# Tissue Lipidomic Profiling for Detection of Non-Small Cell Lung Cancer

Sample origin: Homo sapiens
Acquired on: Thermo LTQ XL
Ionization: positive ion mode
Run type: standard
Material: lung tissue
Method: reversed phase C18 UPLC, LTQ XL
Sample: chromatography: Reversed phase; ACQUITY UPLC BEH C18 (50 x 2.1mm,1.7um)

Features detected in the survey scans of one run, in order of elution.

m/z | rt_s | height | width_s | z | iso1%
102.0904 | 368 | 2.6e5 | 19 | - | -
102.0904 | 373 | 2.7e5 | 12 | - | -
540.5314 | 373 | 1.2e5 | 12 | 1 | 17
132.1009 | 373 | 7.9e4 | 12 | - | -
61.0639 | 373 | 6.4e4 | 41 | - | -
84.0798 | 375 | 4.2e5 | 17 | - | -
64.0149 | 375 | 1.8e5 | 19 | - | -
120.0433 | 375 | 1.3e4 | 75 | - | -
102.1267 | 380 | 3.5e5 | 14 | - | -
138.0541 | 380 | 1.4e5 | 46 | - | -
118.0852 | 383 | 5.4e4 | 193 | - | -
100.1110 | 383 | 3.2e4 | 67 | - | -
103.1106 | 385 | 7.0e4 | 26 | - | -
64.0149 | 387 | 1.7e5 | 19 | - | -
79.0203 | 390 | 1.4e5 | 10 | - | -
102.1267 | 392 | 3.8e5 | 22 | - | -
102.0904 | 392 | 2.6e5 | 24 | - | -
59.0595 | 392 | 7.5e4 | 10 | - | -
84.0798 | 395 | 4.1e5 | 24 | - | -
121.1214 | 395 | 2.9e5 | 24 | - | -
74.0954 | 400 | 1.3e4 | 17 | - | -
102.1268 | 402 | 3.6e5 | 14 | - | -
121.1215 | 402 | 2.6e5 | 12 | 1 | 2
59.0595 | 402 | 5.4e4 | 12 | - | -
103.1108 | 404 | 6.4e4 | 24 | - | -
151.0954 | 404 | 2.6e4 | 24 | - | -
102.1268 | 409 | 3.6e5 | 10 | - | -
64.0149 | 409 | 1.7e5 | 17 | - | -
79.0203 | 409 | 1.3e5 | 19 | - | -
103.1107 | 409 | 7.3e4 | 65 | - | -
88.0747 | 409 | 3.0e4 | 12 | - | -
84.0798 | 412 | 4.1e5 | 17 | - | -
132.1010 | 412 | 8.4e4 | 10 | - | -
102.0904 | 414 | 2.6e5 | 12 | - | -
60.0435 | 414 | 2.4e4 | 75 | - | -
102.1268 | 421 | 3.8e5 | 12 | - | -
64.0149 | 421 | 1.8e5 | 19 | - | -
100.1110 | 421 | 3.3e4 | 214 | - | -
74.0955 | 421 | 1.4e4 | 39 | - | -
84.0798 | 426 | 4.2e5 | 17 | - | -
59.0595 | 426 | 7.1e4 | 22 | - | -
102.1267 | 431 | 3.7e5 | 24 | - | -
121.1214 | 431 | 2.9e5 | 12 | - | -
79.0203 | 431 | 1.4e5 | 22 | - | -
102.0904 | 433 | 2.5e5 | 7 | - | -
138.0541 | 433 | 1.4e5 | 27 | 1 | 3
84.0799 | 438 | 4.1e5 | 10 | - | -
102.0904 | 438 | 2.5e5 | 7 | - | -
79.0203 | 441 | 1.3e5 | 7 | - | -
84.0798 | 443 | 4.2e5 | 22 | - | -
121.1214 | 443 | 2.8e5 | 10 | - | -
84.0798 | 448 | 4.1e5 | 12 | - | -
102.0904 | 448 | 2.6e5 | 17 | - | -
61.0639 | 450 | 5.8e4 | 12 | - | -
102.1267 | 453 | 3.7e5 | 10 | - | -
138.0541 | 453 | 1.4e5 | 31 | - | -
79.0203 | 453 | 1.3e5 | 17 | - | -
61.0639 | 457 | 6.4e4 | 14 | - | -
84.0798 | 462 | 4.1e5 | 22 | - | -
102.0905 | 462 | 2.4e5 | 10 | - | -
79.0203 | 465 | 1.4e5 | 29 | - | -
102.1267 | 470 | 3.7e5 | 26 | - | -
64.0149 | 472 | 1.7e5 | 12 | - | -
59.0595 | 472 | 1.1e5 | 34 | - | -
138.0540 | 474 | 1.4e5 | 14 | - | -
54.9522 | 474 | 1.2e5 | 7 | - | -
61.0639 | 474 | 8.3e4 | 14 | - | -
494.5633 | 477 | 2.4e6 | 17 | 1 | 38
84.0798 | 477 | 4.3e5 | 17 | - | -
121.1214 | 477 | 3.1e5 | 24 | - | -
102.0904 | 477 | 2.7e5 | 12 | - | -
64.0149 | 477 | 2.0e5 | 9 | - | -
55.0636 | 477 | 4.8e4 | 17 | - | -
88.0746 | 477 | 3.9e4 | 70 | - | -
54.9522 | 479 | 1.4e5 | 7 | - | -
494.5459 | 479 | 1.4e4 | 14 | 1 | 52
64.0149 | 481 | 2.0e5 | 21 | - | -
61.0639 | 484 | 7.4e4 | 14 | - | -
102.1267 | 486 | 3.6e5 | 12 | - | -
121.1213 | 486 | 3.1e5 | 19 | - | -
103.1107 | 486 | 6.9e4 | 17 | - | -
60.0435 | 486 | 2.4e4 | 84 | - | -
79.0743 | 486 | 1.8e4 | 351 | - | -
102.0904 | 488 | 2.8e5 | 31 | - | -
138.0540 | 488 | 1.3e5 | 21 | - | -
79.0203 | 491 | 1.3e5 | 24 | - | -
59.0595 | 491 | 8.7e4 | 12 | - | -
132.1009 | 491 | 8.0e4 | 26 | - | -
103.1106 | 491 | 7.1e4 | 19 | - | -
102.1268 | 493 | 3.9e5 | 10 | - | -
102.0904 | 493 | 2.6e5 | 12 | - | -
84.0798 | 496 | 4.5e5 | 17 | 1 | 4
61.0639 | 496 | 6.0e4 | 7 | - | -
195.1215 | 496 | 3.4e4 | 57 | 1 | 6
102.1267 | 498 | 3.9e5 | 19 | - | -
64.0149 | 498 | 1.7e5 | 12 | 1 | 1
121.1214 | 500 | 3.0e5 | 22 | - | -
132.1010 | 500 | 8.6e4 | 34 | - | -
84.0798 | 503 | 4.3e5 | 27 | 1 | 4
61.0639 | 503 | 6.0e4 | 19 | - | -
59.0595 | 505 | 6.1e4 | 10 | - | -
88.0746 | 508 | 3.4e4 | 75 | - | -
90.0903 | 508 | 2.9e4 | 63 | - | -
121.1214 | 513 | 2.9e5 | 10 | - | -
79.0203 | 515 | 1.4e5 | 10 | - | -
102.1267 | 517 | 3.9e5 | 29 | - | -
102.0905 | 517 | 2.4e5 | 12 | - | -
195.1221 | 517 | 2.5e4 | 19 | - | -
59.0595 | 522 | 5.7e4 | 22 | - | -
138.0541 | 525 | 1.4e5 | 19 | - | -
84.0798 | 527 | 4.2e5 | 10 | - | -
79.0203 | 527 | 1.4e5 | 39 | 1 | 1
84.0798 | 532 | 4.3e5 | 12 | - | -
64.0149 | 532 | 1.6e5 | 10 | - | -
102.1268 | 534 | 3.6e5 | 12 | - | -
102.0904 | 534 | 2.7e5 | 27 | - | -
132.1010 | 534 | 8.6e4 | 17 | - | -
103.1107 | 534 | 7.2e4 | 17 | - | -
61.0639 | 534 | 6.3e4 | 24 | 1 | 3
118.0852 | 534 | 5.3e4 | 41 | - | -
64.0149 | 537 | 1.7e5 | 12 | - | -
102.1267 | 539 | 3.7e5 | 17 | - | -
59.0595 | 539 | 6.5e4 | 14 | - | -
84.0798 | 541 | 4.2e5 | 12 | - | -
102.1268 | 549 | 3.9e5 | 15 | - | -
102.0905 | 549 | 2.6e5 | 15 | - | -
103.1107 | 549 | 7.0e4 | 22 | - | -
64.0149 | 551 | 1.7e5 | 19 | - | -
138.0540 | 554 | 1.4e5 | 24 | - | -
171.1486 | 554 | 3.3e4 | 14 | - | -
102.0905 | 558 | 2.5e5 | 10 | - | -
59.0595 | 558 | 5.8e4 | 22 | - | -
121.1214 | 561 | 2.9e5 | 12 | - | -
132.1010 | 561 | 8.6e4 | 34 | - | -
102.1268 | 563 | 3.5e5 | 12 | - | -
64.0149 | 563 | 1.7e5 | 10 | - | -
102.1267 | 568 | 3.9e5 | 17 | - | -
121.1213 | 568 | 3.1e5 | 22 | - | -
64.0149 | 568 | 1.9e5 | 22 | - | -
79.0203 | 568 | 1.3e5 | 19 | - | -
102.0904 | 570 | 2.6e5 | 24 | - | -
59.0595 | 570 | 6.9e4 | 24 | - | -
61.0639 | 570 | 6.5e4 | 48 | - | -
84.0798 | 573 | 4.4e5 | 39 | - | -
64.0149 | 573 | 1.8e5 | 14 | - | -
103.1106 | 573 | 7.4e4 | 22 | - | -
151.0954 | 573 | 2.6e4 | 109 | - | -
88.0746 | 578 | 3.3e4 | 27 | - | -
120.0432 | 578 | 1.4e4 | 173 | - | -
84.0798 | 585 | 4.3e5 | 7 | 1 | 4
64.0149 | 585 | 1.8e5 | 29 | - | -
79.0203 | 585 | 1.3e5 | 17 | - | -
60.0435 | 585 | 2.3e4 | 46 | - | -
90.0539 | 585 | 1.6e4 | 354 | - | -
84.0798 | 587 | 4.2e5 | 7 | 1 | 4
102.1267 | 590 | 3.5e5 | 14 | - | -
152.0694 | 590 | 1.8e4 | 219 | - | -
84.0798 | 595 | 4.2e5 | 10 | - | -
121.1214 | 595 | 3.0e5 | 19 | - | -
90.0902 | 595 | 2.6e4 | 144 | - | -
102.1267 | 597 | 3.8e5 | 17 | - | -
79.0203 | 597 | 1.3e5 | 12 | - | -
138.0541 | 597 | 1.2e5 | 10 | - | -
84.0798 | 602 | 4.3e5 | 12 | - | -
102.0904 | 602 | 2.7e5 | 19 | - | -
59.0482 | 602 | 1.9e4 | 151 | - | -
102.1268 | 604 | 3.5e5 | 12 | - | -
64.0149 | 604 | 1.6e5 | 15 | - | -
138.0540 | 604 | 1.4e5 | 19 | - | -
104.0694 | 604 | 1.3e4 | 45 | - | -
84.0798 | 607 | 4.1e5 | 10 | - | -
103.1106 | 607 | 7.1e4 | 12 | - | -
120.0433 | 611 | 1.4e4 | 27 | - | -
60.0435 | 614 | 2.2e4 | 22 | - | -
103.1106 | 616 | 7.8e4 | 33 | - | -
84.0798 | 621 | 4.6e5 | 17 | - | -
102.1267 | 621 | 3.8e5 | 22 | - | -
102.0904 | 621 | 2.8e5 | 22 | - | -
64.0149 | 621 | 1.9e5 | 10 | - | -
79.0203 | 621 | 1.3e5 | 33 | - | -
59.0595 | 621 | 1.0e5 | 31 | - | -
102.0904 | 626 | 2.8e5 | 7 | - | -
58.0668 | 626 | 1.3e5 | 7 | - | -
121.1213 | 628 | 3.3e5 | 41 | - | -
59.0595 | 628 | 2.0e5 | 21 | - | -
78.0903 | 628 | 1.8e4 | 28 | - | -
522.5943 | 631 | 3.1e6 | 19 | 1 | 38
64.0148 | 631 | 2.2e5 | 12 | 1 | 1
58.0668 | 631 | 1.9e5 | 14 | - | -
61.0639 | 631 | 9.3e4 | 24 | - | -
58.1782 | 631 | 6.4e4 | 16 | - | -
84.0798 | 633 | 4.5e5 | 16 | - | -
102.1268 | 633 | 3.6e5 | 9 | - | -
102.0904 | 633 | 2.9e5 | 7 | - | -
59.0595 | 633 | 1.6e5 | 9 | - | -
522.6107 | 633 | 1.8e4 | 19 | 1 | 37
121.1214 | 635 | 3.1e5 | 12 | - | -
121.1213 | 638 | 3.4e5 | 9 | - | -
102.0904 | 638 | 2.9e5 | 24 | - | -
84.0798 | 640 | 4.2e5 | 12 | - | -
